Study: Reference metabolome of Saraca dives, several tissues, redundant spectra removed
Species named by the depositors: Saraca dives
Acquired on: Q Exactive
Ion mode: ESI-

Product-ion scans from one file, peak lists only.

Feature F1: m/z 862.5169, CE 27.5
m/z | Intensity
:-: | :-:
61.988 | 1.000

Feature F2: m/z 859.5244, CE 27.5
m/z | Intensity
:-: | :-:
71.014 | 0.116
78.959 | 0.175
79.957 | 0.335
80.965 | 0.836
94.981 | 0.170
122.976 | 0.066
148.991 | 0.073
164.986 | 0.109
225.007 | 0.185
859.528 | 1.000

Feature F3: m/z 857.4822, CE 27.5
m/z | Intensity
:-: | :-:
116.928 | 0.121
197.117 | 0.216
253.092 | 0.307
291.196 | 0.247
293.212 | 1.000
295.228 | 0.135
309.208 | 0.786
751.358 | 0.116
790.206 | 0.126
857.488 | 0.571

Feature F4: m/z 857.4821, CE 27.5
m/z | Intensity
:-: | :-:
61.988 | 0.035
195.139 | 0.080
235.082 | 0.030
253.093 | 0.175
275.201 | 0.036
291.197 | 0.985
292.200 | 0.072
293.212 | 1.000
294.215 | 0.103
527.280 | 0.040

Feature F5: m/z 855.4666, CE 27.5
m/z | Intensity
:-: | :-:
61.988 | 1.000
68.996 | 0.265
112.985 | 0.312
289.181 | 0.202
293.212 | 0.701
307.190 | 0.346
368.105 | 0.158
793.252 | 0.177
855.468 | 0.461

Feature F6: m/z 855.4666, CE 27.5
m/z | Intensity
:-: | :-:
61.988 | 0.556
70.976 | 0.340
197.118 | 0.354
253.092 | 0.345
289.181 | 0.596
291.197 | 0.474
293.211 | 1.000
307.191 | 0.349
309.208 | 0.340
855.479 | 0.797

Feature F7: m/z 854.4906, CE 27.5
m/z | Intensity
:-: | :-:
61.988 | 1.000

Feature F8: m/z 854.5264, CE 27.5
m/z | Intensity
:-: | :-:
61.988 | 1.000

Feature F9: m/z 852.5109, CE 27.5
m/z | Intensity
:-: | :-:
61.988 | 1.000

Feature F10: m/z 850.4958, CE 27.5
m/z | Intensity
:-: | :-:
61.988 | 1.000

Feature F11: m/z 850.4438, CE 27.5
m/z | Intensity
:-: | :-:
61.988 | 1.000

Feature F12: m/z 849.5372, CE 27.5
m/z | Intensity
:-: | :-:
59.014 | 0.136
61.988 | 0.219
71.014 | 0.050
195.139 | 0.104
253.092 | 0.199
275.201 | 0.114
277.217 | 1.000
278.221 | 0.113
293.212 | 0.914
294.216 | 0.063

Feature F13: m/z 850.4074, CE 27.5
m/z | Intensity
:-: | :-:
61.988 | 1.000

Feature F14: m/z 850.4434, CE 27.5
m/z | Intensity
:-: | :-:
61.988 | 1.000

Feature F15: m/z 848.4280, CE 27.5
m/z | Intensity
:-: | :-:
61.988 | 1.000

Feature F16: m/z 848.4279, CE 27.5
m/z | Intensity
:-: | :-:
61.988 | 1.000

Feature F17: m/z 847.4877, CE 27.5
m/z | Intensity
:-: | :-:
71.014 | 0.105
78.986 | 0.069
79.957 | 0.211
80.965 | 1.000
94.981 | 0.219
152.986 | 0.068
164.986 | 0.150
225.007 | 0.220
761.416 | 0.133
847.487 | 0.950

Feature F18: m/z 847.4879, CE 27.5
m/z | Intensity
:-: | :-:
61.988 | 0.108
71.014 | 0.081
78.986 | 0.077
79.957 | 0.277
80.965 | 0.894
94.981 | 0.184
152.986 | 0.071
164.986 | 0.121
225.007 | 0.211
847.486 | 1.000

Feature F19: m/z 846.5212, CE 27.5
m/z | Intensity
:-: | :-:
61.988 | 1.000
80.965 | 0.045

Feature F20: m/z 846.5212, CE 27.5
m/z | Intensity
:-: | :-:
61.988 | 1.000
79.957 | 0.021
80.965 | 0.090
225.007 | 0.020

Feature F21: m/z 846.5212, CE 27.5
m/z | Intensity
:-: | :-:
61.988 | 1.000
79.957 | 0.024
80.965 | 0.107
94.981 | 0.021
225.007 | 0.024

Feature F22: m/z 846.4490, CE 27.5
m/z | Intensity
:-: | :-:
61.988 | 1.000

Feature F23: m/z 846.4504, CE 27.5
m/z | Intensity
:-: | :-:
61.988 | 1.000
88.988 | 0.043
171.103 | 0.044
293.212 | 0.044
294.215 | 0.032

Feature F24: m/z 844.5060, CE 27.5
m/z | Intensity
:-: | :-:
61.988 | 1.000

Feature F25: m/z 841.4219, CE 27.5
m/z | Intensity
:-: | :-:
60.993 | 0.191
61.988 | 0.288
88.004 | 0.029
88.988 | 1.000
89.024 | 0.144
253.093 | 0.028
293.211 | 0.029
295.228 | 0.030
309.207 | 0.028
311.223 | 0.038

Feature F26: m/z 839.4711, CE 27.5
m/z | Intensity
:-: | :-:
61.988 | 0.381
68.996 | 0.065
78.959 | 0.088
99.926 | 0.169
112.986 | 0.045
116.929 | 1.000
117.929 | 0.073
277.218 | 0.045
307.191 | 0.049
839.480 | 0.054

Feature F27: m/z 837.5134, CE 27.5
m/z | Intensity
:-: | :-:
61.988 | 0.153
116.929 | 0.130
171.103 | 0.120
235.082 | 0.435
253.093 | 0.250
255.233 | 1.000
309.206 | 0.128
327.217 | 0.790
491.322 | 0.130
837.513 | 0.291

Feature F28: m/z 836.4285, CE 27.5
m/z | Intensity
:-: | :-:
61.988 | 1.000

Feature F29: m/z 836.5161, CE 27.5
m/z | Intensity
:-: | :-:
61.988 | 1.000

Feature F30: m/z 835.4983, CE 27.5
m/z | Intensity
:-: | :-:
61.988 | 0.290
68.996 | 0.165
235.082 | 0.150
253.093 | 0.124
255.233 | 1.000
307.191 | 0.401
325.202 | 0.153
781.506 | 0.369
799.521 | 0.132
835.494 | 0.308

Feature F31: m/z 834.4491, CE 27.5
m/z | Intensity
:-: | :-:
61.988 | 1.000

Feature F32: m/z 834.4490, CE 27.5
m/z | Intensity
:-: | :-:
61.988 | 1.000

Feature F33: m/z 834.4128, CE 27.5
m/z | Intensity
:-: | :-:
61.988 | 1.000

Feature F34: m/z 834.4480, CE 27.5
m/z | Intensity
:-: | :-:
61.988 | 1.000
253.093 | 0.020
289.181 | 0.027
291.197 | 0.025
293.212 | 0.026
307.192 | 0.034
309.207 | 0.036

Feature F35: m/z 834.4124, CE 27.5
m/z | Intensity
:-: | :-:
61.988 | 1.000

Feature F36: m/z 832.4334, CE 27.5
m/z | Intensity
:-: | :-:
61.988 | 1.000

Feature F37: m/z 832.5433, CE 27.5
m/z | Intensity
:-: | :-:
61.988 | 1.000
80.965 | 0.029

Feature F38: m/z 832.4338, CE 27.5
m/z | Intensity
:-: | :-:
61.988 | 1.000
289.181 | 0.030

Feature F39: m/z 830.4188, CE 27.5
m/z | Intensity
:-: | :-:
61.988 | 1.000

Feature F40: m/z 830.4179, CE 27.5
m/z | Intensity
:-: | :-:
61.988 | 1.000

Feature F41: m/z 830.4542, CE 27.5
m/z | Intensity
:-: | :-:
61.988 | 1.000

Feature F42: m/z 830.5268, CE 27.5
m/z | Intensity
:-: | :-:
61.988 | 1.000
79.957 | 0.029
80.965 | 0.066

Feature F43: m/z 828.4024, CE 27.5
m/z | Intensity
:-: | :-:
61.988 | 1.000

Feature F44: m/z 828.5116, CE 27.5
m/z | Intensity
:-: | :-:
61.988 | 1.000

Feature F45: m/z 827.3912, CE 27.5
m/z | Intensity
:-: | :-:
60.993 | 0.176
61.988 | 0.054
88.004 | 0.020
88.988 | 1.000
89.024 | 0.069
96.960 | 0.020
116.928 | 0.025
157.062 | 0.021
209.119 | 0.023

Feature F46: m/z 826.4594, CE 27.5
m/z | Intensity
:-: | :-:
61.988 | 1.000

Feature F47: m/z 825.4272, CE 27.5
m/z | Intensity
:-: | :-:
60.993 | 0.180
88.004 | 0.031
88.988 | 1.000
89.024 | 0.171

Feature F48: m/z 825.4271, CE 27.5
m/z | Intensity
:-: | :-:
60.993 | 0.196
87.009 | 0.020
88.004 | 0.039
88.988 | 1.000
89.024 | 0.217

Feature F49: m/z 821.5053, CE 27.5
m/z | Intensity
:-: | :-:
195.139 | 0.092
197.118 | 0.154
223.134 | 0.064
253.093 | 0.270
275.201 | 0.063
291.197 | 0.279
293.212 | 1.000
294.216 | 0.104
309.207 | 0.624
310.210 | 0.064

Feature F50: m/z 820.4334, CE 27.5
m/z | Intensity
:-: | :-:
61.988 | 1.000
211.134 | 0.037
253.093 | 0.026
291.196 | 0.058
292.200 | 0.020
293.212 | 0.095
309.207 | 0.033

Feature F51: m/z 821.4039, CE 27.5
m/z | Intensity
:-: | :-:
61.988 | 1.000
209.118 | 0.030
821.405 | 0.036

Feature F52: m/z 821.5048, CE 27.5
m/z | Intensity
:-: | :-:
61.988 | 1.000
171.103 | 0.066
195.139 | 0.060
197.118 | 0.045
253.093 | 0.184
291.197 | 0.143
293.212 | 0.571
294.216 | 0.058
309.207 | 0.423
310.210 | 0.057

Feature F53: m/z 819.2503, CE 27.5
m/z | Intensity
:-: | :-:
124.017 | 0.083
125.025 | 0.115
151.004 | 0.204
152.012 | 0.541
178.999 | 0.641
259.061 | 0.149
269.045 | 0.410
287.056 | 0.127
433.114 | 1.000
434.117 | 0.134

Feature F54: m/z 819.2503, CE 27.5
m/z | Intensity
:-: | :-:
124.017 | 0.078
125.025 | 0.094
151.004 | 0.215
152.012 | 0.489
178.999 | 0.584
259.061 | 0.152
269.045 | 0.420
287.056 | 0.115
433.114 | 1.000
434.117 | 0.133

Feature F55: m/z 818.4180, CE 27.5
m/z | Intensity
:-: | :-:
61.988 | 1.000

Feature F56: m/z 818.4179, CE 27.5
m/z | Intensity
:-: | :-:
61.988 | 1.000

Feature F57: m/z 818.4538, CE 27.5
m/z | Intensity
:-: | :-:
61.988 | 1.000

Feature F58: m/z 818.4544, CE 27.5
m/z | Intensity
:-: | :-:
61.988 | 1.000

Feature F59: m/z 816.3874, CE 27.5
m/z | Intensity
:-: | :-:
61.988 | 1.000

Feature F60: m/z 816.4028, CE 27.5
m/z | Intensity
:-: | :-:
61.988 | 1.000

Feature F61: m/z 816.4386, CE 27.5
m/z | Intensity
:-: | :-:
61.988 | 1.000

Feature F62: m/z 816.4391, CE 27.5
m/z | Intensity
:-: | :-:
61.988 | 1.000

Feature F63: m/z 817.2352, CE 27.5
m/z | Intensity
:-: | :-:
61.988 | 1.000
65.003 | 0.045
125.024 | 0.133
151.004 | 0.152
151.040 | 0.063
177.020 | 0.051
209.118 | 0.128
285.041 | 0.112
303.051 | 0.124
671.180 | 0.058

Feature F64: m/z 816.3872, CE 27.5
m/z | Intensity
:-: | :-:
61.988 | 1.000

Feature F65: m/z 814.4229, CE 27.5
m/z | Intensity
:-: | :-:
61.988 | 1.000

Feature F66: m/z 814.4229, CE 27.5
m/z | Intensity
:-: | :-:
61.988 | 1.000

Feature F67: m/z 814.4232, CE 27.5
m/z | Intensity
:-: | :-:
61.988 | 1.000

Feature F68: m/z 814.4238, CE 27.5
m/z | Intensity
:-: | :-:
61.988 | 1.000

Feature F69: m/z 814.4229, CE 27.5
m/z | Intensity
:-: | :-:
61.988 | 1.000

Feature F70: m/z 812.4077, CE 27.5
m/z | Intensity
:-: | :-:
61.988 | 1.000

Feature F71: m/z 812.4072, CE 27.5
m/z | Intensity
:-: | :-:
61.988 | 1.000

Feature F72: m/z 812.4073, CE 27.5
m/z | Intensity
:-: | :-:
61.988 | 1.000

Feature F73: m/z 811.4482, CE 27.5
m/z | Intensity
:-: | :-:
59.014 | 0.036
61.988 | 1.000
195.139 | 0.030
221.118 | 0.078
223.134 | 0.107
224.138 | 0.022
239.129 | 0.081
253.093 | 0.040
291.197 | 0.068
293.212 | 0.106

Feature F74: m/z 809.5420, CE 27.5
m/z | Intensity
:-: | :-:
59.014 | 0.027
61.988 | 0.042
88.988 | 0.077
89.024 | 0.045
195.139 | 0.129
253.093 | 0.142
277.217 | 0.122
295.228 | 1.000
296.231 | 0.106
573.451 | 0.027

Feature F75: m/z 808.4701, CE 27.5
m/z | Intensity
:-: | :-:
61.988 | 1.000

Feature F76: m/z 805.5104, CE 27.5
m/z | Intensity
:-: | :-:
59.014 | 0.033
61.988 | 0.544
71.014 | 0.026
116.929 | 0.044
195.139 | 0.079
223.134 | 0.055
253.093 | 0.175
275.201 | 0.059
293.212 | 1.000
294.216 | 0.095

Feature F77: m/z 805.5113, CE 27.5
m/z | Intensity
:-: | :-:
59.014 | 0.038
61.988 | 0.281
113.097 | 0.057
195.139 | 0.069
253.093 | 0.115
275.201 | 0.053
291.197 | 0.128
293.212 | 1.000
294.215 | 0.109
295.228 | 0.127

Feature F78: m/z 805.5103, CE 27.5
m/z | Intensity
:-: | :-:
59.014 | 0.042
71.014 | 0.023
89.024 | 0.021
101.024 | 0.023
195.139 | 0.080
223.134 | 0.060
253.093 | 0.165
275.201 | 0.065
293.212 | 1.000
294.215 | 0.097

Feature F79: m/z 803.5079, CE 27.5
m/z | Intensity
:-: | :-:
61.988 | 0.463
78.959 | 0.519
79.957 | 0.332
80.965 | 0.803
94.981 | 0.251
122.976 | 0.661
196.895 | 0.429
255.232 | 1.000
293.213 | 0.314
803.502 | 0.399

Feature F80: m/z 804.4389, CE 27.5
m/z | Intensity
:-: | :-:
61.988 | 1.000

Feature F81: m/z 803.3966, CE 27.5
m/z | Intensity
:-: | :-:
61.988 | 1.000
71.014 | 0.020
223.134 | 0.101
289.182 | 0.029
307.191 | 0.035

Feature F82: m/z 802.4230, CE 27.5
m/z | Intensity
:-: | :-:
61.988 | 1.000

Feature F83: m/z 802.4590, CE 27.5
m/z | Intensity
:-: | :-:
61.988 | 1.000

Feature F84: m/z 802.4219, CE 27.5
m/z | Intensity
:-: | :-:
61.988 | 1.000

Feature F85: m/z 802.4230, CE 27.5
m/z | Intensity
:-: | :-:
61.988 | 1.000

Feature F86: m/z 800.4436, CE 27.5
m/z | Intensity
:-: | :-:
61.988 | 1.000

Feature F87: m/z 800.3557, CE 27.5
m/z | Intensity
:-: | :-:
61.988 | 1.000

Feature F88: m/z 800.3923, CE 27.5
m/z | Intensity
:-: | :-:
61.988 | 1.000

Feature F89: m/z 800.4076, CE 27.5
m/z | Intensity
:-: | :-:
61.988 | 1.000

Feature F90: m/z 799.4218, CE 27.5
m/z | Intensity
:-: | :-:
61.988 | 1.000
78.959 | 0.454
80.965 | 0.280
96.970 | 0.099
201.113 | 0.318
209.118 | 0.235
241.012 | 0.210
255.233 | 0.200
781.405 | 0.104
799.422 | 0.762

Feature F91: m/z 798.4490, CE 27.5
m/z | Intensity
:-: | :-:
61.988 | 1.000
78.959 | 0.020
80.965 | 0.056
211.134 | 0.065
277.217 | 0.043
709.384 | 0.031

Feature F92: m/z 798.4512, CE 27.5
m/z | Intensity
:-: | :-:
61.988 | 1.000
80.965 | 0.038

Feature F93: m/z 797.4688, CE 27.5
m/z | Intensity
:-: | :-:
59.014 | 0.069
61.988 | 1.000
195.139 | 0.131
205.123 | 0.043
223.134 | 0.439
253.094 | 0.096
277.216 | 0.085
295.228 | 0.610
296.231 | 0.081
459.224 | 0.059

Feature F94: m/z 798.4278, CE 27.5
m/z | Intensity
:-: | :-:
61.988 | 1.000

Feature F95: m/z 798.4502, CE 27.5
m/z | Intensity
:-: | :-:
61.988 | 1.000
80.965 | 0.024
253.217 | 0.042
327.217 | 0.021

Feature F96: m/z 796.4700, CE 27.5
m/z | Intensity
:-: | :-:
61.988 | 1.000

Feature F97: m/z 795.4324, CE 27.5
m/z | Intensity
:-: | :-:
73.029 | 0.044
99.926 | 0.095
116.929 | 1.000
117.019 | 0.088
117.929 | 0.057

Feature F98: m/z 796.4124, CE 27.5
m/z | Intensity
:-: | :-:
61.988 | 1.000

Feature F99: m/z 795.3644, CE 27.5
m/z | Intensity
:-: | :-:
60.993 | 0.178
61.988 | 0.081
87.009 | 0.021
88.988 | 1.000
89.025 | 0.046
209.117 | 0.023

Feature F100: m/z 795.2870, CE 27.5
m/z | Intensity
:-: | :-:
59.014 | 0.038
109.029 | 0.040
125.024 | 0.597
137.025 | 0.079
165.019 | 0.120
169.014 | 1.000
625.265 | 0.072
643.276 | 0.247
644.278 | 0.044
795.287 | 0.115
